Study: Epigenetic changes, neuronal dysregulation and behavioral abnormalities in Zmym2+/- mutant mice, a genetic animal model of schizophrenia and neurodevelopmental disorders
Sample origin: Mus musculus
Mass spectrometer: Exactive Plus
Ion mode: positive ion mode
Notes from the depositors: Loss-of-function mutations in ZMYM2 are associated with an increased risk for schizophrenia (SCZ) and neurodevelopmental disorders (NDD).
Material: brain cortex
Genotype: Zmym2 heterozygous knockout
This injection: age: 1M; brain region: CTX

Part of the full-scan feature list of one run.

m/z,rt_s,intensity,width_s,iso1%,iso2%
385.154,281,2.1e5,3,23,-
410.257,281,2.0e5,3,17,-
590.322,281,2.0e5,3,42,-
363.172,281,1.7e5,3,-,-
507.272,281,7.5e4,5,-,-
415.212,281,2.4e5,3,22,-
394.214,281,2.0e5,3,25,-
421.225,281,1.3e5,3,-,-
343.284,281,9.8e4,5,-,-
570.257,281,2.1e5,3,34,-
270.279,281,1.0e5,3,-,-
329.268,281,8.0e4,5,-,-
548.275,281,3.8e5,3,33,7
566.322,281,3.0e5,3,32,-
311.294,281,2.4e5,5,-,-
399.272,282,1.1e5,3,-,-
332.279,282,7.9e4,3,-,-
394.316,282,7.2e4,3,-,-
485.289,282,7.2e4,3,-,-
358.331,282,1.8e5,3,29,-
655.234,282,9.3e4,3,36,-
339.289,282,1.6e5,6,26,-
316.284,282,4.3e5,5,20,-
524.274,282,1.9e5,3,33,-
546.257,282,1.1e5,3,30,-
337.235,282,1.0e5,5,-,-
309.240,283,1.3e5,4,-,-
331.260,283,1.4e5,3,23,-
273.257,284,1.6e5,3,25,-
440.373,284,1.0e5,11,38,-
298.274,284,8.9e4,4,-,-
314.269,284,9.2e4,4,-,-
456.368,284,1.8e5,16,-,-
310.310,284,1.4e5,3,20,-
351.306,284,9.6e4,3,-,-
386.363,284,7.2e4,8,-,-
387.205,284,7.0e4,3,-,-
328.321,285,4.9e5,4,24,4
410.212,285,2.7e5,3,19,-
495.190,285,7.7e4,3,-,-
229.216,285,2.2e5,3,17,-
393.222,285,9.5e4,3,-,-
350.303,285,3.8e5,4,-,-
283.311,285,3.0e5,3,16,-
267.268,285,9.2e4,5,-,-
335.299,285,1.7e5,3,-,-
521.344,285,1.3e5,4,-,-
307.261,285,1.3e5,5,-,-
245.132,285,8.9e4,97,-,-
540.313,285,7.7e4,5,-,-
686.439,286,7.6e4,2,48,-
520.340,286,3.9e5,3,-,-
384.259,286,1.6e5,6,22,-
362.211,286,1.2e5,3,35,-
250.086,286,2.9e5,3,16,-
384.193,286,1.9e5,3,29,-
393.253,286,1.7e5,3,37,-
389.215,286,7.7e4,9,-,-
283.263,287,3.8e5,6,21,-
323.256,287,1.9e5,4,-,-
271.206,287,8.6e4,3,-,-
342.336,287,8.6e4,3,-,-
232.076,287,7.0e4,3,-,-
253.214,287,1.5e5,3,-,-
395.277,287,1.1e5,4,-,-
265.252,288,1.2e5,5,-,-
720.489,288,8.6e4,4,47,-
340.284,288,1.5e5,8,-,-
732.546,288,8.7e4,3,-,-
676.463,288,1.3e5,3,48,-
331.149,288,1.1e5,3,-,-
402.321,288,9.2e4,7,-,-
370.368,288,8.6e4,7,-,-
736.520,288,7.7e4,7,-,-
518.321,288,3.5e5,3,31,-
275.086,288,2.4e5,3,-,-
313.177,288,7.4e4,3,-,-
632.437,289,1.6e5,3,-,-
338.204,289,7.3e4,3,-,-
644.494,289,2.0e5,4,43,-
584.395,289,1.6e5,3,39,-
692.494,289,1.4e5,6,43,-
457.400,289,9.1e4,3,31,-
558.379,289,8.0e4,3,-,-
306.300,289,7.6e4,6,-,-
275.258,289,5.9e5,3,19,-
516.389,289,5.7e5,7,27,7
600.468,289,3.3e5,3,34,-
604.442,289,2.9e5,7,37,-
523.245,289,2.5e5,3,38,-
588.411,289,2.5e5,3,36,-
688.520,289,1.3e5,4,42,-
411.310,289,1.1e5,8,-,-
384.310,289,6.6e5,7,22,-
319.284,289,5.4e5,3,19,-
556.441,289,5.1e5,3,-,-
560.416,289,3.9e5,7,33,-
337.201,289,3.8e5,3,-,-
648.468,289,2.0e5,7,-,-
292.284,289,1.3e5,3,-,-
407.337,289,1.3e5,3,-,-
336.311,290,5.9e5,4,19,-
363.310,290,3.6e5,4,23,-
327.289,290,3.4e5,6,-,-
544.384,290,3.1e5,3,33,-
402.394,290,2.9e5,3,32,-
554.288,290,1.5e5,3,38,-
454.293,290,1.3e5,3,29,-
423.308,290,8.5e4,4,-,-
530.348,290,7.9e4,3,-,-
518.338,290,1.9e5,3,-,-
295.263,290,1.3e5,13,23,-
377.266,290,9.3e4,5,-,-
385.295,290,7.1e4,7,-,-
312.362,290,7.0e5,3,19,-
327.253,290,2.5e5,5,17,-
429.341,290,2.3e5,7,-,-
335.256,290,1.7e5,17,25,-
557.445,290,1.7e5,3,17,-
355.285,290,1.4e5,4,24,-
411.172,290,7.9e4,4,-,-
500.358,291,3.7e5,3,30,-
337.273,291,9.6e4,5,-,-
649.472,291,8.3e4,7,-,-
530.288,291,7.9e4,3,-,-
305.247,291,7.6e4,4,-,-
444.299,291,7.2e4,2,-,-
286.274,291,1.2e5,5,-,-
386.327,291,1.1e5,5,-,-
234.950,291,7.8e4,88,-,-
456.332,291,4.6e5,3,31,-
288.922,291,7.6e4,94,-,-
399.358,292,7.1e5,3,29,4
426.358,292,6.8e5,4,32,-
369.300,292,3.0e5,5,-,-
351.290,292,1.8e5,4,21,-
242.248,292,1.3e5,4,-,-
328.293,292,8.2e4,6,-,-
421.341,292,2.9e5,3,26,-
333.279,292,9.5e4,4,31,-
412.305,292,3.0e5,3,35,-
353.305,293,2.0e5,4,25,-
370.332,293,1.6e5,4,19,-
470.156,293,7.1e4,3,-,-
367.245,293,2.8e5,6,-,-
385.178,293,1.5e5,3,23,-
488.325,293,1.1e5,3,-,-
546.356,293,1.0e5,3,36,-
236.059,293,7.8e4,11,-,-
358.241,293,4.2e5,3,23,-
363.196,293,1.6e5,3,20,-
368.279,293,7.4e4,3,-,-
399.310,294,7.3e4,7,-,-
298.347,294,1.2e5,3,-,-
340.321,294,9.4e4,3,-,-
532.351,295,1.2e5,3,-,-
452.394,295,7.0e4,3,-,-
309.240,295,1.3e5,4,-,-
352.321,295,5.5e5,3,24,-
269.247,295,2.8e5,4,21,-
374.303,296,2.3e5,4,28,-
237.221,296,1.5e5,4,19,-
414.358,296,2.2e5,6,-,-
272.258,296,1.6e5,4,-,-
597.282,296,7.4e4,2,-,-
255.232,296,2.4e5,5,19,-
534.296,296,1.3e5,3,-,-
277.214,296,1.3e5,3,-,-
478.329,296,1.0e5,2,-,-
580.292,296,7.1e4,3,-,-
324.289,296,1.4e5,3,21,-
603.299,297,4.0e5,3,28,-
586.309,297,2.2e5,3,31,-
346.272,297,9.1e4,3,-,-
434.311,297,1.3e5,3,-,-
476.274,297,1.2e5,3,35,-
300.290,297,3.2e5,4,20,-
322.271,297,1.1e5,3,26,-
357.300,297,1.7e5,3,23,-
580.361,297,7.9e4,3,29,-
346.295,298,1.8e5,3,-,-
329.269,298,1.8e5,9,20,-
369.384,298,1.6e5,4,31,-
343.284,298,1.3e5,4,23,-
315.253,298,2.1e5,3,20,-
402.216,298,1.0e5,8,-,-
352.282,298,7.4e4,7,-,-
528.308,298,7.3e4,3,-,-
351.250,299,2.7e5,5,22,-
372.290,299,7.4e4,3,-,-
280.263,299,1.4e5,9,24,-
384.383,299,1.0e5,7,-,-
302.245,299,7.6e4,8,-,-
395.277,299,7.0e4,6,-,-
344.352,299,2.2e5,4,23,-
594.377,299,8.0e4,4,37,-
464.358,299,2.3e5,4,34,-
546.356,299,1.4e5,4,42,-
270.315,299,1.3e5,3,-,-
281.247,299,9.5e4,11,-,-
